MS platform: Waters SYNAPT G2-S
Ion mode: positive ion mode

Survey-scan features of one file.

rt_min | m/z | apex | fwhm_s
7.46 | 269.1892 | 8.1e3 | 27
7.46 | 91.0541 | 7.9e3 | 34
7.46 | 166.0754 | 7.4e3 | 23
7.46 | 221.1529 | 7.4e3 | 30
7.46 | 168.0924 | 7.3e3 | 19
7.46 | 151.1114 | 7.3e3 | 32
7.46 | 718.3499 | 7.0e3 | 29
7.46 | 219.1734 | 7.0e3 | 29
7.46 | 172.0845 | 6.6e3 | 19
7.46 | 99.0803 | 6.5e3 | 40
7.46 | 149.1322 | 6.5e3 | 34
7.46 | 121.0646 | 6.4e3 | 27
7.46 | 144.0566 | 6.3e3 | 17
7.46 | 177.0906 | 6.2e3 | 25
7.46 | 193.1218 | 6.2e3 | 32
7.46 | 301.0741 | 6.1e3 | 123
7.46 | 205.0854 | 6.1e3 | 25
7.46 | 182.1060 | 6.0e3 | 19
7.46 | 1128.4862 | 6.0e3 | 17
7.46 | 597.3916 | 5.8e3 | 17
7.46 | 149.0594 | 5.5e3 | 45
7.46 | 223.1685 | 5.5e3 | 32
7.46 | 777.2678 | 5.4e3 | 56
7.46 | 209.1317 | 5.2e3 | 21
7.46 | 107.0854 | 5.2e3 | 34
7.46 | 331.2254 | 5.0e3 | 34
7.46 | 307.2256 | 5.0e3 | 32
7.46 | 175.0750 | 5.0e3 | 27
7.46 | 356.1293 | 4.9e3 | 49
7.46 | 107.0489 | 4.7e3 | 36
7.49 | 299.1997 | 5.7e6 | 32
7.49 | 745.3616 | 3.3e4 | 36
7.49 | 133.1009 | 1.7e4 | 29
7.49 | 333.2049 | 1.4e4 | 53
7.49 | 299.6004 | 1.2e4 | 11
7.49 | 317.2380 | 1.2e4 | 40
7.49 | 317.3317 | 1.2e4 | 23
7.49 | 375.3455 | 1.2e4 | 17
7.49 | 219.2100 | 9.4e3 | 27
7.49 | 135.1165 | 9.3e3 | 32
7.49 | 816.2940 | 9.0e3 | 47
7.49 | 358.2380 | 8.2e3 | 27
7.49 | 317.4552 | 7.1e3 | 29
7.49 | 375.2635 | 5.3e3 | 21
7.49 | 109.1010 | 4.7e3 | 38
7.52 | 722.3447 | 5.5e5 | 45
7.52 | 802.3295 | 8.4e4 | 36
7.52 | 818.3026 | 5.4e4 | 38
7.52 | 720.3493 | 2.8e4 | 45
7.52 | 299.3179 | 1.4e4 | 25
7.52 | 729.4229 | 1.0e4 | 47
7.52 | 834.2779 | 8.4e3 | 43
7.52 | 800.3328 | 5.5e3 | 38
7.56 | 762.3777 | 7.6e4 | 45
7.56 | 763.3716 | 7.4e4 | 45
7.56 | 675.3809 | 2.9e4 | 51
7.56 | 754.3707 | 1.9e4 | 47
7.56 | 814.2898 | 1.5e4 | 51
7.56 | 595.2694 | 1.4e4 | 45
7.56 | 613.2798 | 1.4e4 | 47
7.56 | 793.2684 | 8.2e3 | 47
7.56 | 767.3681 | 6.3e3 | 43
7.59 | 805.2672 | 1.0e4 | 14
7.59 | 140.0679 | 6.6e3 | 55
7.59 | 394.1385 | 5.0e3 | 79
7.63 | 391.1404 | 4.9e4 | 86
7.63 | 409.1504 | 2.8e4 | 19
7.63 | 448.1536 | 9.3e3 | 16
7.66 | 388.1321 | 7.3e4 | 19
7.66 | 429.1582 | 6.8e4 | 12
7.66 | 400.2050 | 1.6e4 | 14
7.66 | 432.1666 | 1.5e4 | 40
7.66 | 303.0898 | 1.1e4 | 14
7.66 | 371.1814 | 7.3e3 | 49
7.66 | 427.1622 | 5.2e3 | 17
7.70 | 261.1090 | 3.5e4 | 8
7.70 | 406.1434 | 8.7e3 | 25
7.70 | 470.3452 | 5.3e3 | 8
7.73 | 784.3206 | 4.9e3 | 21
7.76 | 345.1886 | 1.8e4 | 17
7.85 | 371.1290 | 8.3e4 | 26
7.85 | 365.2760 | 1.3e4 | 17
7.85 | 359.1789 | 1.2e4 | 36
7.85 | 381.2499 | 9.4e3 | 17
7.85 | 247.0635 | 6.5e3 | 28
7.88 | 387.1732 | 1.7e4 | 26
7.88 | 402.1474 | 1.3e4 | 26
7.88 | 196.0921 | 4.8e3 | 32
7.91 | 263.0337 | 6.0e3 | 30
7.98 | 240.2314 | 2.7e4 | 15
7.98 | 372.1323 | 2.0e4 | 26
7.98 | 416.1266 | 1.8e4 | 26
7.98 | 343.2943 | 1.4e4 | 17
7.98 | 178.0803 | 8.3e3 | 26
7.98 | 357.1742 | 6.8e3 | 26
7.98 | 357.2315 | 5.3e3 | 22
7.98 | 369.1337 | 5.2e3 | 26
7.98 | 1100.5208 | 5.0e3 | 19
8.02 | 299.1996 | 3.6e6 | 22
8.02 | 357.2024 | 1.9e6 | 22
